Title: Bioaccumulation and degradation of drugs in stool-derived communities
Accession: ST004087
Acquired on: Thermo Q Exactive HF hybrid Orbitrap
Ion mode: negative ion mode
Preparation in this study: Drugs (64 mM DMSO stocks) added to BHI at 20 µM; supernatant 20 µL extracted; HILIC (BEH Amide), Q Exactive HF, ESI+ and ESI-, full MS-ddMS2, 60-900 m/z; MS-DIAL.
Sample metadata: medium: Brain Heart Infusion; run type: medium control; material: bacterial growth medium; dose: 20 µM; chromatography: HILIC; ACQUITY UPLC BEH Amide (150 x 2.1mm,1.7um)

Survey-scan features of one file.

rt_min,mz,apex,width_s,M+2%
2.81,295.094,3.8e5,2,-
2.81,261.073,2.5e5,2,-
2.81,335.146,2.4e5,2,-
2.81,364.119,2.3e5,2,-
2.81,306.083,2.1e5,2,-
2.81,357.226,2.0e5,5,-
2.81,296.089,1.3e5,2,-
2.82,191.030,1.1e6,8,-
2.82,195.992,7.5e5,2,-
2.82,629.309,7.1e5,2,-
2.82,297.086,5.4e5,2,-
2.82,88.987,5.0e5,4,-
2.82,95.024,4.7e5,2,-
2.82,502.216,4.5e5,2,-
2.82,182.996,3.9e5,3,-
2.82,399.054,3.8e5,2,-
2.82,262.057,3.3e5,4,-
2.82,365.157,3.2e5,3,-
2.82,419.131,2.5e5,2,-
2.82,132.042,2.3e5,3,-
2.82,507.231,2.0e5,4,-
2.82,211.001,1.8e5,5,-
2.82,490.216,1.7e5,5,-
2.82,261.109,1.4e5,8,-
2.82,387.061,1.3e5,6,-
2.82,391.184,1.3e5,5,-
2.82,147.042,1.3e6,2,-
2.82,183.970,1.1e6,2,-
2.82,315.081,7.3e5,2,-
2.82,293.099,7.2e5,2,-
2.82,374.169,7.2e5,2,-
2.82,201.981,6.1e5,2,-
2.82,383.114,5.9e5,2,-
2.82,279.018,4.5e5,2,-
2.82,405.071,3.3e5,2,-
2.82,94.994,3.0e5,2,-
2.82,345.050,2.8e5,3,-
2.82,474.221,2.6e5,4,-
2.82,529.263,2.5e5,2,-
2.82,294.083,1.6e5,2,-
2.82,546.243,1.6e5,3,-
2.83,280.104,1.3e6,3,-
2.83,220.082,1.0e6,2,-
2.83,138.984,9.3e5,2,-
2.83,417.163,8.1e5,2,-
2.83,193.035,6.6e5,6,-
2.83,393.994,4.9e5,2,-
2.83,253.013,4.8e5,2,-
2.83,345.142,4.0e5,7,-
2.83,676.307,3.2e5,3,-
2.83,443.080,2.9e5,2,-
2.83,303.963,2.7e5,2,-
2.83,382.173,2.5e5,2,-
2.83,237.062,1.4e5,3,-
2.84,239.077,1.5e6,2,-
2.84,174.088,1.1e6,2,-
2.84,602.196,4.9e5,2,-
2.84,146.542,4.2e5,2,-
2.84,145.551,4.0e5,2,-
2.84,329.220,3.9e5,6,-
2.84,160.061,3.1e5,8,-
2.84,289.068,3.1e5,3,-
2.84,397.147,2.0e5,2,-
2.84,318.131,1.4e6,3,-
2.84,393.152,1.1e6,3,-
2.84,202.083,7.8e5,2,-
2.84,343.210,6.5e5,2,-
2.84,456.211,6.4e5,3,-
2.84,415.184,2.3e5,4,-
2.84,233.155,1.9e5,4,-
2.84,291.120,1.7e5,3,-
2.85,191.070,1.5e6,5,-
2.85,523.325,1.2e6,3,-
2.85,276.120,7.1e5,4,-
2.85,308.099,6.7e5,2,-
2.85,324.168,3.8e5,3,-
2.85,343.235,2.9e5,3,-
2.85,215.032,2.4e5,2,-
2.85,98.024,2.2e5,12,-
2.85,201.135,1.9e5,2,-
2.85,711.406,1.5e5,2,-
2.86,315.204,8.8e5,3,-
2.86,171.006,8.3e5,2,-
2.86,190.968,7.5e5,3,-
2.86,235.076,5.2e5,2,-
2.86,293.049,5.0e5,2,-
2.86,385.173,4.0e5,2,-
2.86,423.153,2.3e5,2,-
2.86,180.059,1.8e5,3,-
2.86,367.136,1.4e5,2,-
2.86,210.991,1.3e6,2,-
2.86,431.104,1.2e6,3,-
2.86,545.184,1.1e6,3,-
2.86,377.086,9.5e5,3,33
2.86,547.227,8.3e5,2,-
2.86,511.098,6.5e5,2,-
2.86,559.199,5.6e5,2,-
2.86,701.275,4.8e5,2,-
2.86,415.231,4.5e5,3,-
2.86,513.123,4.0e5,2,-
2.86,473.163,3.9e5,2,-
2.86,601.212,3.3e5,2,-
2.86,537.168,3.1e5,2,-
2.86,173.926,2.8e5,3,-
2.86,504.232,2.4e5,3,-
2.86,499.180,2.2e5,2,-
2.86,533.137,2.1e5,2,-
2.86,320.146,2.0e5,2,-
2.86,375.152,2.0e5,5,-
2.86,532.189,1.9e5,3,-
2.86,159.077,1.7e5,3,-
2.86,319.115,1.6e5,3,-
2.87,589.210,1.4e6,2,-
2.87,341.109,1.3e6,3,-
2.87,729.232,7.9e5,2,-
2.87,228.064,7.1e5,3,-
2.87,722.301,7.0e5,2,-
2.87,459.045,6.0e5,3,-
2.87,250.093,4.9e5,5,-
2.87,598.285,4.2e5,2,-
2.87,414.200,3.9e5,2,-
2.87,401.168,3.4e5,3,-
2.87,167.997,3.3e5,2,-
2.87,166.062,2.9e5,2,-
2.87,600.299,2.7e5,2,-
2.87,745.301,2.4e5,2,-
2.87,358.173,2.4e5,2,-
2.87,618.237,2.3e5,2,-
2.87,122.072,2.2e5,3,-
2.87,557.258,2.2e5,2,-
2.87,475.131,2.1e5,2,-
2.87,592.210,1.9e5,2,-
2.87,311.038,1.9e5,2,-
2.88,403.184,1.4e6,3,-
2.88,354.178,8.3e5,3,-
2.88,419.179,4.2e5,3,-
2.88,373.192,3.8e5,2,-
2.88,168.042,2.8e5,2,-
2.88,396.189,2.7e5,2,-
2.88,276.139,2.5e5,2,-
2.88,373.221,2.0e5,3,-
2.88,304.145,1.9e5,3,-
2.88,416.252,1.8e5,3,-
2.88,510.113,1.5e5,2,-
2.88,229.083,1.3e5,2,-
2.89,547.200,1.3e6,1,-
2.89,323.029,1.0e6,2,-
2.89,433.194,9.0e5,2,-
2.89,304.115,7.4e5,2,-
2.89,518.173,4.4e5,2,-
2.89,460.206,4.4e5,3,-
2.89,329.147,4.1e5,3,-
2.89,587.269,3.2e5,2,-
2.89,543.690,2.3e5,4,-
2.89,487.216,2.3e5,2,-
2.89,447.173,2.2e5,4,-
2.89,348.142,2.1e5,2,-
2.89,395.131,1.7e5,2,-
2.89,412.257,1.7e5,4,-
2.89,374.213,1.4e5,2,-
2.89,196.073,1.3e5,2,-
2.89,473.091,7.0e5,2,-
2.89,253.131,6.6e5,2,-
2.89,178.072,5.7e5,2,-
2.89,544.226,5.3e5,2,-
2.89,206.067,3.6e5,2,-
2.89,166.965,2.4e5,4,-
2.89,343.163,2.4e5,3,-
2.89,547.289,2.3e5,2,-
2.89,218.067,2.1e5,5,-
2.90,115.003,1.2e6,2,-
2.90,161.056,1.1e6,3,-
2.90,114.019,6.8e5,2,-
2.90,246.109,6.3e5,2,-
2.90,537.063,5.8e5,2,-
2.90,303.060,4.9e5,1,-
2.90,677.338,3.5e5,2,-
2.90,236.023,3.2e5,2,-
2.90,405.071,3.0e5,2,-
2.90,420.235,2.0e5,7,-
2.90,329.194,1.9e5,3,-
2.90,400.232,1.9e5,4,-
2.90,362.022,1.8e5,1,-
2.90,140.011,1.5e5,2,-
2.90,386.241,1.4e5,8,-
2.91,185.056,4.6e5,3,-
2.91,301.044,3.8e5,2,-
2.91,133.027,3.8e5,3,-
2.91,371.157,3.8e5,2,-
2.91,415.124,3.6e5,2,-
2.91,198.991,2.6e5,2,-
2.91,71.013,2.5e5,3,-
2.91,279.018,2.4e5,2,-
2.91,543.242,1.9e5,2,-
2.91,322.045,1.3e6,3,-
2.91,483.294,1.2e6,3,-
2.91,342.144,6.7e5,2,-
2.91,257.126,5.3e5,4,-
2.91,189.051,5.2e5,3,-
2.91,158.925,4.8e5,2,-
